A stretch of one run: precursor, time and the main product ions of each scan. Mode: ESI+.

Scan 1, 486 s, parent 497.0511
strong (>30%): 415.044 416.024
medium (5-30%): 199.054 273.053 280.961 384.081 398.020 398.928 415.478 416.908 476.818 478.928
weak (<5%): 178.984 239.053 270.022 295.053 295.834 392.959 433.991 437.115 451.179

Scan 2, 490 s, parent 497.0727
strong (>30%): 414.894 415.980
medium (5-30%): 247.721 294.869 377.022 396.941 413.030 415.106 417.010 437.047 437.958 467.030 478.209 479.132 480.190
weak (<5%): 156.053 242.929 277.928 295.840 315.085 346.240 363.959 378.834 381.147 394.773 397.704 398.075 399.867 402.959 413.928 418.897 435.116 450.053 462.022 477.245 493.147

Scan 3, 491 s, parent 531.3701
strong (>30%): 220.134 230.982 235.012 242.850 294.820 307.025 310.991 348.053 397.013 397.842 411.071 414.953 415.999 470.088 471.329 511.080 512.329
medium (5-30%): 216.960 260.803 261.028 276.813 351.149 353.084 358.897 361.022 369.991 395.992 407.180 411.866 413.084 416.975 454.053 465.116 513.023 514.234 521.241

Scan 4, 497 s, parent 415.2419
strong (>30%): 119.039
medium (5-30%): 133.100 157.022 251.008 258.848 277.010 294.992 376.928 396.997
weak (<5%): 120.111 126.955 197.053 204.084 217.116 242.272 246.932 247.841 259.058 277.772 279.010 293.115 302.036 315.084 341.959 350.772 355.740 367.897 368.322 372.178 377.157 381.150 413.210

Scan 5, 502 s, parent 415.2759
strong (>30%): 119.078
medium (5-30%): 120.001 132.979 246.871 258.875 276.885 279.017 294.972 396.888
weak (<5%): 127.024 151.037 228.210 295.968 397.995

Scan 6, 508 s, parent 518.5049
strong (>30%): 183.993 500.160
medium (5-30%): 184.990 501.124

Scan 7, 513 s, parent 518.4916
strong (>30%): 183.953 500.128
medium (5-30%): 501.214
weak (<5%): 185.023 283.865 382.772 400.084 429.991 435.144 452.899 472.039 472.918 475.178 498.199 499.083 501.835 513.273

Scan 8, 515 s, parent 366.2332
strong (>30%): 161.028 348.104 349.088
medium (5-30%): 104.048 105.107 118.960 121.041 133.057 145.087 147.049 159.115 165.047 170.984 172.958 175.084 178.803 201.112 216.901 226.209 227.027 227.181 242.897 245.130 280.022 280.866 292.711 303.960 318.084 346.107
weak (<5%): 109.146 149.116 162.959 189.020 217.055 218.053 347.053

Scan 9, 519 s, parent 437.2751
strong (>30%): 303.016
medium (5-30%): 184.084 200.865 202.897 241.147 248.990 254.928 263.928 266.991 279.022 282.991 285.953 304.054 316.960 331.115 333.084 339.957 352.972 353.936 357.148 382.974 389.869 394.053 401.114 404.985 409.678 416.998 417.231 419.022 425.367
weak (<5%): 209.021 264.955 281.052 362.958 377.021 406.395

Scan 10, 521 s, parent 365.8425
strong (>30%): 242.927 262.272 320.220 346.143 347.130
medium (5-30%): 120.990 135.053 140.990 143.959 147.176 157.990 172.865 184.866 198.944 200.960 215.093 219.990 222.928 225.147 233.175 275.771 277.115 278.991 291.053 294.092 317.947 323.959 347.992 349.060
weak (<5%): 104.083 123.114 129.101 136.985 160.959 177.052 219.022

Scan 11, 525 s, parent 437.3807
strong (>30%): 302.967
medium (5-30%): 168.960 230.992 302.147 304.122 304.897 334.902 343.178 390.022 394.068 401.897 418.009 420.023
weak (<5%): 153.052 153.897 211.053 258.928 259.772 261.022 267.147 279.022 336.055 348.240 352.773 352.995 354.959 374.989 375.182 377.710 378.027 391.178 395.178 399.116 413.159 417.111 418.973

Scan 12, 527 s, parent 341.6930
strong (>30%): 186.161 296.090
medium (5-30%): 154.898 155.112 180.926 188.022 240.866 298.053 323.023

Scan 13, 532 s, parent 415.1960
strong (>30%): 119.028 120.110 121.983 150.923 253.803 277.036 294.949 396.216 396.969
medium (5-30%): 116.988 126.896 133.126 133.928 218.864 244.053 257.240 261.240 278.142 289.115 309.740 325.083 332.928 352.298 353.741 355.832 379.021 379.308 393.459 395.959 397.990
weak (<5%): 179.110 326.073

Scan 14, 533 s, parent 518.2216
strong (>30%): 193.209 254.116 364.022 392.147 407.116 415.047 416.963 430.984 433.742 434.108 434.956 436.153 457.991 461.089 473.027 498.079 500.177 501.203
medium (5-30%): 180.960 184.150 352.834 363.084 370.084 400.928 403.021 429.960 431.959 432.186 438.929 450.990 469.866 484.867 485.964 489.054 490.187 498.897

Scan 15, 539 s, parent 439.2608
strong (>30%): 265.012 266.992 283.050 284.066 285.007 402.998 421.029
medium (5-30%): 154.930 175.052 192.991 213.039 222.955 225.013 227.030 235.959 237.066 240.999 247.036 248.986 250.078 255.053 265.994 268.005 286.059 290.978 293.049 305.063 314.925 334.074 378.991 385.177 386.076 404.104 405.878 419.045 422.069

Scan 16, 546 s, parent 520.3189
strong (>30%): 183.955 502.176
medium (5-30%): 431.089 436.970 500.116 503.173
weak (<5%): 184.994 337.191 435.977 437.984 458.986

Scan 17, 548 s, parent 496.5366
strong (>30%): 478.189
medium (5-30%): 235.968 265.044 401.062 419.032 437.103 479.153
weak (<5%): 207.209 209.053 222.959 224.865 262.938 308.930 337.053 434.116 437.960 453.742 472.366 474.928 478.852

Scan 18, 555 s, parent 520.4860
strong (>30%): 502.196
medium (5-30%): 183.988 503.178
weak (<5%): 501.123

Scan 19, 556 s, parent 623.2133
strong (>30%): 621.361
medium (5-30%): 228.913 267.022 300.147 327.002 333.902 335.959 343.058 344.112 354.923 355.305 364.084 372.772 373.803 453.011 461.084 501.178 540.703 544.179 551.058 565.116 576.241 576.900 577.781 579.115 585.774 587.190 600.204 603.265 604.279 616.617
weak (<5%): 287.084 335.039 338.930 355.966 498.246

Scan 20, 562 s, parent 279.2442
strong (>30%): 135.084 149.002 166.873 190.930 208.014 209.065
medium (5-30%): 106.993 122.165 122.896 123.155 130.907 146.022 150.960 159.037 159.990 160.895 162.918 163.120 168.897 176.968 193.084 195.083 201.156 219.022 229.021 246.989 257.865
weak (<5%): 111.044 119.050 144.897 147.051 175.883 180.802 199.989 222.053 264.896

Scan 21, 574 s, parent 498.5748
strong (>30%): 480.208 481.193
medium (5-30%): 183.939 236.087 478.154 479.209
weak (<5%): 237.076 482.194

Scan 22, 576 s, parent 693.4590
strong (>30%): 493.073
medium (5-30%): 311.005 449.041 494.144 504.092 569.357 595.336 596.302 605.340 613.338 631.320 632.231 649.260 658.351 675.254
weak (<5%): 227.178 282.988 321.096 329.009 336.069 345.049 346.992 402.021 425.181 475.042 522.126 546.061 591.107 614.118 614.351 643.617 646.461 650.280 673.293 674.394 680.870

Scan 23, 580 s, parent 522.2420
strong (>30%): 183.967 504.201
medium (5-30%): 417.067 433.122 434.095 505.176
weak (<5%): 184.949 461.060 462.085

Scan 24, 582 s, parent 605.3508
strong (>30%): 345.960 404.984 521.036 523.777 585.122 586.204 587.190
medium (5-30%): 280.709 282.866 302.085 311.178 321.084 360.958 365.335 386.085 390.902 406.061 435.836 454.959 464.897 473.740 474.868 498.210 502.236 513.178 516.334 517.118 523.067 542.945 547.054 557.866 560.085 560.803 571.584 588.338 603.242

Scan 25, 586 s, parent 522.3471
strong (>30%): 183.981 504.196
medium (5-30%): 266.242 301.006 315.044 339.179 410.959 433.241 434.174 438.043 439.841 449.896 461.399 473.709 476.147 493.147 501.887 502.174 503.155 505.137 505.538 506.053
weak (<5%): 212.052 240.240 250.209 317.209 324.803 336.147 393.813 405.052 407.022 437.773 439.105 457.928 460.985 475.167

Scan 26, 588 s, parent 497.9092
strong (>30%): 480.189
medium (5-30%): 235.985 355.054 366.147 378.969 434.116 468.334 468.743 478.141 481.235
weak (<5%): 236.741 283.865 291.867 321.115 327.772 352.928 356.990 361.959 371.084 391.835 395.741 397.866 399.178 413.181 413.928 414.867 422.022 422.899 434.928 436.959 449.742 461.209 462.209 478.236 479.278

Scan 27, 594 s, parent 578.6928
strong (>30%): 300.958
medium (5-30%): 253.053 301.991 314.081 338.928 404.984 447.084 497.108 497.834 509.023 517.242 518.334 540.562 558.194 559.178 560.898 561.303 570.147
weak (<5%): 183.959 263.022 318.053 336.085 337.997 344.896 347.053 375.084 417.897 452.209 494.835 498.555 515.053 542.747 549.210 559.861 559.994 564.808

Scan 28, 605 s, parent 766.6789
strong (>30%): 749.371 750.355
medium (5-30%): 234.982 291.076 298.966 334.992 661.363 684.179 748.463 749.566
weak (<5%): 221.003 255.003 278.967 292.014 308.966 327.026 353.002 371.020 396.888 404.999 422.113 430.879 441.836 468.720 485.103 529.060 622.206 623.384 682.258 705.180 705.425 706.288 710.585 743.585 748.092 748.663

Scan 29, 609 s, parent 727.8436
strong (>30%): 641.295 642.232
medium (5-30%): 243.009 271.056 287.017 331.005 375.041 419.013 463.089 479.054 507.140 601.240 643.282 655.304
weak (<5%): 302.983 315.018 347.012 376.016 391.023 435.080 436.072 464.019 480.108 508.183 602.204 708.379

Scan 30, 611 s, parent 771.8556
strong (>30%): 507.127 685.329 686.340
medium (5-30%): 270.958 286.967 314.970 331.028 374.996 391.048 419.049 435.021 463.058 479.030 508.147 523.103 524.165 551.180 645.286 646.261 687.329 699.350 700.324
weak (<5%): 227.038 243.034 257.025 301.005 316.032 347.024 359.026 403.071 420.098 464.128 480.086 647.090 671.228 685.853

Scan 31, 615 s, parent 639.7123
strong (>30%): 375.043 513.091 553.194 554.232
medium (5-30%): 214.956 243.000 257.028 271.023 286.982 302.953 314.987 330.999 346.980 359.130 376.047 390.972 418.989 514.050 555.195 567.184 620.126 620.321
weak (<5%): 183.015 184.935 198.990 212.904 258.899 287.930 301.074 392.024 420.045 513.294 514.177 568.208 581.161 611.303

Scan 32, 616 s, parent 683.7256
strong (>30%): 419.007 557.168 597.211 598.234
medium (5-30%): 242.997 256.962 259.036 271.010 286.977 315.068 330.995 375.028 390.999 403.026 419.961 435.032 463.102 464.080 558.109 599.267 611.233 663.161 664.391 665.380
weak (<5%): 198.969 243.871 314.811 347.010 359.109 405.080 436.003 559.276 595.429 609.211 625.248 681.397

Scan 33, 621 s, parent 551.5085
strong (>30%): 286.963 425.017 465.054
medium (5-30%): 169.918 198.943 214.975 226.930 242.965 270.950 287.950 302.946 330.951 426.116 466.058 479.097 533.161
weak (<5%): 154.880 156.108 170.994 183.026 184.947 185.966 190.897 199.947 212.888 259.056 271.102 406.027 416.085 457.303 467.137 468.741 503.929 507.071 509.866 532.062

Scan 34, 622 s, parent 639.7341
strong (>30%): 286.955 375.066 419.020 513.115 553.183 554.208
medium (5-30%): 182.959 198.931 214.986 226.987 242.924 257.048 271.020 271.937 301.045 331.005 347.016 359.106 362.959 376.032 380.137 390.972 490.119 497.366 507.022 514.081 540.194 555.878 570.975 591.185 619.411 620.009 620.343 622.302
weak (<5%): 228.928 620.872

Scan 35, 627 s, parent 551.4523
strong (>30%): 287.077 424.925 425.085 426.087 465.086
medium (5-30%): 154.949 171.989 176.948 192.834 198.908 199.990 212.928 214.923 227.033 258.991 262.917 270.991 272.959 286.053 288.064 303.012 324.175 330.992 341.928 349.870 459.866 466.109 485.078 488.178 509.959 519.210 521.459 530.073 531.151 532.128 533.370

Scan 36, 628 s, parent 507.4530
strong (>30%): 268.140 381.003 382.050
medium (5-30%): 155.051 198.897 226.871 243.953 258.924 269.122 270.262 286.982 299.036 306.773 341.050 344.055 347.053 366.775 380.053 395.022 421.030 422.127 423.008 423.962 424.182 424.905 436.272 450.303 476.991 487.234 489.943 491.071
weak (<5%): 255.904 343.021 351.084 402.959 438.874

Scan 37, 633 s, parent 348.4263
strong (>30%): 104.106 121.057 133.043 135.088 147.051 149.043 217.092 245.052
medium (5-30%): 105.030 107.084 109.100 119.048 123.088 130.038 136.078 137.066 141.027 145.048 158.984 161.011 163.112 171.056 172.016 173.035 174.999 177.070 185.043 189.032 203.133 218.080 219.069 227.023 228.049 278.054 330.139 331.089

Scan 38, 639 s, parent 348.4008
strong (>30%): 121.068 133.107 135.066 146.993 160.990 217.042 227.089 245.139 278.070
medium (5-30%): 104.028 104.949 119.008 124.053 130.025 136.113 140.959 145.020 148.952 164.009 171.022 173.088 176.991 217.928 218.136 218.835 228.010 238.146 243.043 246.144 250.179 262.106 264.803 265.971 328.075 330.156 331.098

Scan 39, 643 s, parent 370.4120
strong (>30%): 117.959 146.959 205.115 286.772 287.150 306.240 311.115 333.084 341.897 349.303 350.022 352.124 352.907
medium (5-30%): 170.927 184.208 199.927 238.833 324.301 326.395 353.089
weak (<5%): 133.103

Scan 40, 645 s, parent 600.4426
strong (>30%): 316.112 415.036 418.900 472.897 498.930 518.058 518.907 541.341 581.235
medium (5-30%): 220.899 257.094 258.990 259.959 264.945 283.022 298.142 322.241 371.202 377.053 413.146 420.021 421.085 433.242 443.147 455.025 509.834 517.085 518.581 519.292 519.990 527.209 531.959 553.152 572.303 580.068 583.207

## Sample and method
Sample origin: Fungi
Mass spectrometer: amaZon X
Preparation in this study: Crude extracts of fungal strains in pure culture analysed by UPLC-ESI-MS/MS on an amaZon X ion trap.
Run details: material: crude extract of pure fungal culture; setting: root endosphere isolate; method: UPLC-ESI-MS/MS, amaZon X
Dataset: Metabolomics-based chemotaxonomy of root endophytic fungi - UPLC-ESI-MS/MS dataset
